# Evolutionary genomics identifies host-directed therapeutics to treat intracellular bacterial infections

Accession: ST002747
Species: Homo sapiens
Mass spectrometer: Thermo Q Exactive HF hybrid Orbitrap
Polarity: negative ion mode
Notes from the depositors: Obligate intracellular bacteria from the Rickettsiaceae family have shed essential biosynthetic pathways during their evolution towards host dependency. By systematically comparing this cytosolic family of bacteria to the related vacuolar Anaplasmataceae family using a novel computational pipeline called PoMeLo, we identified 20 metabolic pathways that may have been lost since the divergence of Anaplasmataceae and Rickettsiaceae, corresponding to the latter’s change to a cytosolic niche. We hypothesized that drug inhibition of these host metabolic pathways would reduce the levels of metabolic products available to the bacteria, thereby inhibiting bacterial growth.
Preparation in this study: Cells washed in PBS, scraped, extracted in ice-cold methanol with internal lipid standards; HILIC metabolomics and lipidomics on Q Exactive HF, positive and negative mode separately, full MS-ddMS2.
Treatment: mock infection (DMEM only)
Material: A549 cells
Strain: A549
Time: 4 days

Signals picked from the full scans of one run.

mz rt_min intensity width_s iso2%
682.5930 7.99 1.1e7 6 -
690.6243 8.00 3.9e6 4 -
709.6113 8.01 4.6e7 6 12
826.6350 8.01 9.6e6 7 16
646.6148 8.01 5.2e6 5 -
896.7217 8.01 3.8e6 6 -
722.6320 8.01 3.3e6 5 -
730.6480 8.01 2.0e6 7 -
876.6500 8.01 1.8e6 6 23
692.6210 8.02 2.5e7 5 15
794.4098 8.02 4.4e6 5 12
798.3874 8.02 3.9e6 6 8
707.5881 8.02 2.2e6 8 -
706.6369 8.02 4.4e7 5 12
875.7242 8.02 4.5e6 6 18
861.7084 8.02 3.0e6 6 19
689.6213 8.03 9.8e6 5 -
647.6178 8.03 2.6e6 5 -
852.6471 8.03 1.9e6 7 10
797.3841 8.04 1.1e7 6 -
853.6910 8.04 2.6e6 5 21
938.6924 8.04 1.8e6 6 -
870.7059 8.05 3.2e7 5 17
683.5957 8.05 1.6e7 7 14
856.6901 8.05 1.4e7 5 17
680.6211 8.05 1.1e7 5 13
666.6054 8.05 6.5e6 5 16
846.6611 8.05 4.2e6 6 43
810.6823 8.05 3.1e6 5 20
663.6064 8.05 3.0e6 5 -
952.7075 8.05 2.4e6 6 -
696.6157 8.05 1.9e6 5 23
873.6772 8.05 9.5e6 6 14
676.6261 8.05 3.0e6 6 13
850.6345 8.06 6.0e6 6 -
690.6432 8.06 3.7e6 4 -
656.5767 8.06 2.9e6 6 36
713.6058 8.07 5.6e6 5 12
650.6103 8.07 3.1e6 6 -
686.5863 8.07 1.9e6 6 37
732.6538 8.10 2.2e6 7 14
887.7264 8.10 4.3e6 6 -
735.6271 8.11 4.5e6 6 14
888.7277 8.13 2.7e6 6 -
873.7121 8.13 3.1e6 5 -
800.6192 8.15 6.9e6 6 -
748.4040 8.18 1.4e7 5 10
900.7157 8.19 4.2e6 6 16
888.7079 8.22 2.2e6 7 15
711.6215 8.25 2.7e6 12 10
1317.8870 8.28 1.8e6 6 32
682.5925 8.28 2.7e6 5 38
709.6116 8.29 1.2e7 6 -
706.6371 8.30 5.3e6 6 -
784.6243 8.30 4.8e6 6 25
692.6209 8.30 2.7e6 6 -
810.6402 8.30 2.0e6 7 18
1343.9025 8.33 7.0e6 7 36
723.6277 8.33 3.6e6 6 -
707.6372 8.33 2.7e6 9 -
753.6377 8.34 2.1e6 7 -
720.6531 8.34 2.0e6 6 12
884.7218 8.35 2.0e6 5 18
727.6220 8.37 3.2e7 6 13
670.5924 8.37 1.9e6 6 39
700.6028 8.37 1.1e7 6 37
697.6114 8.37 9.1e6 6 -
694.6368 8.37 6.3e6 5 13
680.6210 8.37 3.7e6 6 16
724.6480 8.38 1.9e7 5 14
664.6258 8.38 1.1e7 5 11
710.6321 8.38 9.6e6 5 16
930.7193 8.38 3.5e6 13 17
748.6584 8.38 3.0e6 5 -
916.7026 8.38 2.6e6 12 -
824.6098 8.38 2.0e6 6 -
1369.9178 8.41 4.9e6 7 38
956.7343 8.43 5.3e6 7 21
901.7406 8.43 5.1e6 6 18
942.7188 8.43 3.7e6 7 22
887.7255 8.43 3.4e6 6 18
723.6275 8.48 2.2e6 5 -
914.7331 8.50 3.9e6 5 13
917.7064 8.50 3.5e6 5 17
1395.9339 8.50 3.0e6 8 41
854.6664 8.57 4.3e6 6 18
737.6430 8.61 1.3e7 5 12
828.6507 8.61 1.1e7 6 15
710.6241 8.61 3.2e6 5 -
666.6422 8.62 2.1e6 6 -
720.6524 8.63 5.2e6 5 14
734.6686 8.64 7.6e6 5 16
825.4160 8.65 5.4e6 5 11
898.7375 8.65 2.9e6 5 19
732.6640 8.65 2.0e6 5 -
711.6271 8.65 4.2e7 5 12
684.6081 8.65 1.3e7 5 38
708.6527 8.67 4.9e7 5 -
691.6373 8.67 1.1e7 5 -
649.6332 8.67 2.7e6 6 -
1347.9246 8.68 3.6e6 6 -
694.6367 8.68 2.8e7 5 14
648.6307 8.69 5.9e6 5 -
710.6590 8.69 5.8e6 5 -
1345.9183 8.70 9.8e6 6 -
479.4836 8.70 2.4e6 6 -
678.6418 8.71 7.8e6 6 13
675.6423 8.71 2.6e6 10 12
685.4645 8.71 1.8e6 7 -
692.6578 8.72 9.3e6 5 -
1371.9337 8.73 4.5e7 7 37
1393.9149 8.73 4.2e6 7 -
1421.9460 8.73 3.0e6 11 -
776.4354 8.78 4.6e6 5 12
1397.9492 8.81 2.8e7 7 39
1419.9314 8.83 3.6e6 7 -
1423.9656 8.90 1.4e7 7 43
1445.9471 8.91 2.2e6 7 -
1385.9494 8.94 6.2e6 7 40
722.6683 8.98 3.9e6 6 13
1449.9786 8.98 3.6e6 19 -
755.6533 8.98 2.5e6 5 18
708.6525 8.98 2.5e6 5 -
725.6429 8.99 8.3e6 6 14
698.6237 8.99 2.1e6 6 38
1411.9660 9.01 3.3e6 7 41
944.7343 9.04 1.8e6 6 22
958.7499 9.05 2.5e6 6 -
1395.9307 9.05 1.8e6 6 -
1373.9495 9.08 2.0e7 6 37
1399.9646 9.11 9.7e7 7 40
1421.9467 9.11 6.4e6 9 -
699.4794 9.11 4.3e6 6 -
491.3597 9.16 3.4e6 39 9
712.4877 9.17 1.9e6 8 -
1425.9810 9.19 4.7e7 7 42
856.6818 9.19 2.5e6 6 21
1447.9620 9.21 4.3e6 7 -
694.6730 9.22 1.3e7 5 12
680.6572 9.22 8.8e6 5 13
677.6577 9.22 3.5e6 5 12
697.6478 9.25 1.9e6 5 13
1455.0064 9.25 2.2e6 8 -
1451.9965 9.26 1.5e7 7 42
722.6679 9.27 2.6e6 5 19
1387.9652 9.27 2.3e6 7 38
736.6839 9.28 4.3e6 5 13
739.6586 9.28 4.1e6 5 15
1473.9780 9.28 1.9e6 8 -
1413.9817 9.31 1.1e7 7 41
1478.0121 9.35 2.5e6 9 -
1439.9974 9.38 3.5e6 7 46
1423.9631 9.42 2.2e6 7 -
1375.9649 9.43 3.7e6 6 41
1401.9805 9.44 2.3e7 7 41
713.4957 9.48 3.7e6 7 -
1427.9969 9.49 8.2e7 8 40
1449.9778 9.49 6.4e6 9 -
1454.0117 9.54 2.4e7 7 43
1475.9932 9.59 2.9e6 8 -
1480.0278 9.64 4.4e6 7 45
1442.0128 9.66 6.7e6 7 45
1425.9789 9.77 2.0e6 6 -
1403.9961 9.79 1.1e7 6 43
1451.9940 9.79 2.1e6 7 -
1430.0124 9.79 1.2e7 7 42
1456.0279 9.84 2.8e7 7 43
1478.0091 9.84 4.5e6 8 -
377.2731 11.18 1.1e7 116 3
293.1760 11.20 5.9e6 10 -
1030.8681 12.01 1.8e6 4 30
391.2889 12.03 2.5e7 121 3
505.3757 12.03 9.4e6 123 -
463.3285 12.03 4.9e6 107 -
506.3778 12.12 3.3e6 122 -
1058.8992 12.12 2.0e6 3 27
255.2329 12.12 9.7e6 51 2
1032.8834 12.12 1.8e6 3 29
1073.8462 12.17 2.6e6 12 46
283.2643 12.22 1.1e7 50 -
281.2487 12.22 8.7e6 161 -
253.2173 12.22 3.7e6 162 -
473.4002 12.23 6.3e6 53 7
1115.8938 12.23 3.9e6 10 53
529.4631 12.26 9.1e6 46 -
311.1688 12.51 7.8e6 40 -
265.1480 12.51 2.8e6 42 -
297.1529 12.51 2.7e6 38 -
325.1843 12.54 7.4e6 37 -
339.1998 12.54 4.2e6 38 -
433.3355 12.63 4.4e6 44 -
287.9944 12.63 2.8e6 34 -
373.0110 12.75 2.5e6 2 -
358.9955 12.75 1.8e6 2 -
